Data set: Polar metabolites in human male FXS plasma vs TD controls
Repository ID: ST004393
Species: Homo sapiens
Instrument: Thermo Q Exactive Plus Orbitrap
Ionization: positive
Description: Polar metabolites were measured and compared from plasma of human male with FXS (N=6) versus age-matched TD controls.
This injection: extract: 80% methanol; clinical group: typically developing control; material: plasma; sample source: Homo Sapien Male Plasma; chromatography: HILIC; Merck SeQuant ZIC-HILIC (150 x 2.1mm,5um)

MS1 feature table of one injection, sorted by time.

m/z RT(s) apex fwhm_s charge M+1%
986.499 491 1.6e5 13 - -
118.134 491 1.6e5 34 - -
226.049 491 1.4e5 13 - -
199.108 491 1.3e5 23 - -
315.127 491 1.3e5 11 - -
358.163 491 1.2e5 14 - -
129.139 491 1.2e5 10 - -
292.186 491 9.6e4 9 - -
85.052 491 9.6e4 9 - -
169.986 493 3.4e5 13 - -
225.123 493 2.7e5 14 - -
112.039 493 2.6e5 14 - -
111.044 493 1.8e5 28 - -
82.066 493 1.8e5 16 - -
140.070 493 1.7e5 31 - -
123.092 493 1.5e5 71 - -
152.051 493 1.4e5 13 - -
174.127 493 1.3e5 74 - -
167.048 493 1.1e5 17 - -
95.013 493 9.8e4 10 - -
979.607 494 5.4e5 9 3 142
103.087 494 4.9e5 16 - -
225.053 494 4.2e5 16 - -
218.128 494 3.7e5 14 - -
193.097 494 3.3e5 21 - -
180.113 494 3.1e5 14 - -
191.186 494 2.8e5 44 - -
179.154 494 2.6e5 20 - -
89.108 494 2.4e5 41 - -
156.113 494 2.1e5 17 - -
273.108 494 2.1e5 20 - -
124.076 494 1.6e5 68 - -
239.102 494 1.5e5 13 - -
85.042 494 1.5e5 7 - -
212.212 494 1.4e5 16 - -
160.181 494 1.4e5 16 - -
252.134 494 1.2e5 11 - -
381.079 494 1.1e5 11 - -
126.074 494 9.7e4 11 - -
164.118 494 9.2e4 10 - -
180.102 494 8.1e4 11 - -
986.054 496 2.3e5 6 - -
142.134 496 2.1e5 50 - -
147.134 496 1.2e5 7 - -
161.128 496 8.6e4 14 - -
986.277 497 2.9e5 10 - -
881.947 497 2.3e5 18 - -
184.181 497 1.9e5 57 - -
576.193 497 1.8e5 7 - -
882.048 497 1.7e5 17 - -
185.092 497 1.6e5 33 - -
130.098 497 1.2e5 9 - -
190.118 498 3.6e5 10 - -
255.037 498 1.5e5 10 - -
116.034 498 1.4e5 6 - -
196.144 498 1.3e5 20 - -
979.385 498 1.2e5 9 - -
125.038 498 1.2e5 50 - -
200.184 498 1.2e5 74 - -
163.086 498 9.5e4 26 - -
141.051 498 8.9e4 14 - -
87.056 500 3.6e5 11 - -
263.123 500 2.6e5 21 - -
316.190 500 2.4e5 9 - -
192.113 500 2.3e5 50 - -
167.081 500 1.9e5 14 - -
237.087 500 1.3e5 13 - -
146.129 500 1.3e5 45 - -
428.275 500 1.2e5 9 - -
195.076 500 1.1e5 13 - -
142.086 500 8.5e4 11 - -
477.113 501 5.2e5 11 - -
547.119 501 4.0e5 10 - -
456.059 501 2.4e5 6 - -
159.149 501 2.3e5 31 - -
179.118 501 1.9e5 51 - -
199.071 501 1.5e5 9 - -
279.093 501 9.8e4 14 - -
197.092 501 8.5e4 11 - -
463.098 503 2.0e5 10 - -
222.116 503 1.7e5 13 - -
284.197 503 1.4e5 7 - -
416.373 503 1.2e5 20 - -
212.105 503 1.1e5 7 - -
137.059 503 9.1e4 14 - -
176.103 504 5.7e5 13 - -
230.140 504 1.2e5 18 - -
206.102 504 1.0e5 7 - -
317.084 506 2.8e5 41 - -
219.097 507 2.3e5 11 - -
88.039 507 1.2e5 21 - -
171.959 508 4.0e5 16 - -
334.052 510 5.4e5 11 - -
226.026 510 4.3e5 13 - -
134.045 510 2.5e5 14 - -
175.031 510 2.1e5 13 - -
77.801 510 2.0e5 11 - -
288.059 510 1.9e5 11 - -
125.985 510 1.4e5 7 - -
623.135 511 5.0e5 14 - -
376.064 511 4.8e5 11 - -
82.760 511 4.7e5 14 - -
310.070 511 4.5e5 14 - -
73.452 511 3.6e5 14 - -
73.565 511 3.3e5 10 - -
991.618 511 2.9e5 11 - -
354.029 511 2.0e5 18 - -
818.611 511 1.6e5 11 - -
269.100 511 1.4e5 21 - -
818.111 513 3.8e5 10 - -
488.074 513 3.2e5 11 - -
680.054 513 3.1e5 14 - -
235.031 513 3.1e5 11 - -
699.028 513 2.9e5 14 - -
214.518 513 2.7e5 8 - -
683.061 513 2.6e5 21 - -
140.000 513 1.7e5 8 - -
140.021 513 1.6e5 10 - -
394.039 513 1.4e5 10 - -
146.043 513 1.3e5 13 - -
157.028 513 9.7e4 13 - -
359.023 514 5.1e5 11 - -
975.141 514 4.6e5 10 1 37
451.044 514 4.3e5 14 - -
845.073 514 3.1e5 14 2 81
284.092 514 2.6e5 11 - -
331.238 514 2.3e5 14 - -
77.801 514 2.2e5 8 - -
305.064 514 2.2e5 13 - -
186.539 514 2.0e5 13 - -
114.055 515 5.4e5 30 - -
331.071 515 5.3e5 16 - -
293.258 515 4.4e5 16 - -
339.034 515 4.4e5 14 - -
334.041 515 3.8e5 17 - -
88.040 515 3.4e5 16 - -
266.081 515 2.8e5 18 - -
88.039 515 1.9e5 13 - -
130.933 515 1.4e5 13 - -
478.098 517 2.4e5 8 - -
435.066 517 1.7e5 16 - -
102.055 518 3.9e5 23 - -
293.134 518 3.0e5 16 - -
76.040 518 3.0e5 14 - -
137.059 518 1.5e5 26 - -
139.050 520 1.3e5 76 - -
153.077 521 3.6e5 8 - -
177.087 521 2.0e5 27 - -
293.148 521 1.8e5 10 - -
235.092 521 1.5e5 18 - -
307.114 521 1.1e5 6 - -
166.086 521 1.1e5 9 - -
277.199 523 1.2e5 31 - -
280.186 523 1.2e5 10 - -
98.060 523 1.1e5 89 - -
869.846 524 4.1e5 21 - -
863.442 524 3.1e5 11 - -
164.092 524 1.7e5 18 - -
141.066 524 1.4e5 20 - -
214.099 524 8.9e4 36 - -
191.102 524 7.9e4 23 - -
863.493 525 2.0e5 24 - -
902.150 525 2.0e5 11 - -
393.056 525 9.9e4 16 - -
112.051 525 8.1e4 85 - -
908.941 527 5.5e5 17 - -
959.270 527 2.7e5 21 - -
909.204 527 2.7e5 13 - -
977.130 527 2.0e5 9 - -
107.061 527 1.7e5 67 - -
709.094 527 1.2e5 10 - -
205.118 527 1.1e5 57 - -
631.116 527 7.4e4 10 - -
966.438 528 5.6e5 6 - -
334.082 528 5.6e5 9 - -
650.130 528 5.2e5 9 - -
966.327 528 3.7e5 10 - -
966.383 528 3.7e5 26 - -
362.113 528 3.4e5 11 - -
959.216 528 3.3e5 10 - -
915.892 528 2.5e5 13 - -
133.097 528 2.0e5 17 - -
959.657 528 1.8e5 13 - -
952.265 528 1.5e5 17 - -
669.074 528 1.3e5 16 - -
685.047 528 1.2e5 17 - -
180.138 528 8.2e4 66 - -
909.259 530 2.0e5 11 - -
916.050 530 1.6e5 13 - -
119.085 530 6.8e4 17 - -
966.495 531 3.5e5 26 - -
959.492 531 3.0e5 13 - -
286.103 531 2.0e5 10 - -
915.733 532 4.4e5 19 - -
966.773 532 3.0e5 16 - -
870.047 532 2.4e5 13 - -
908.835 532 2.2e5 18 - -
134.045 532 1.2e5 13 - -
902.304 532 1.2e5 9 - -
124.041 532 1.0e5 18 - -
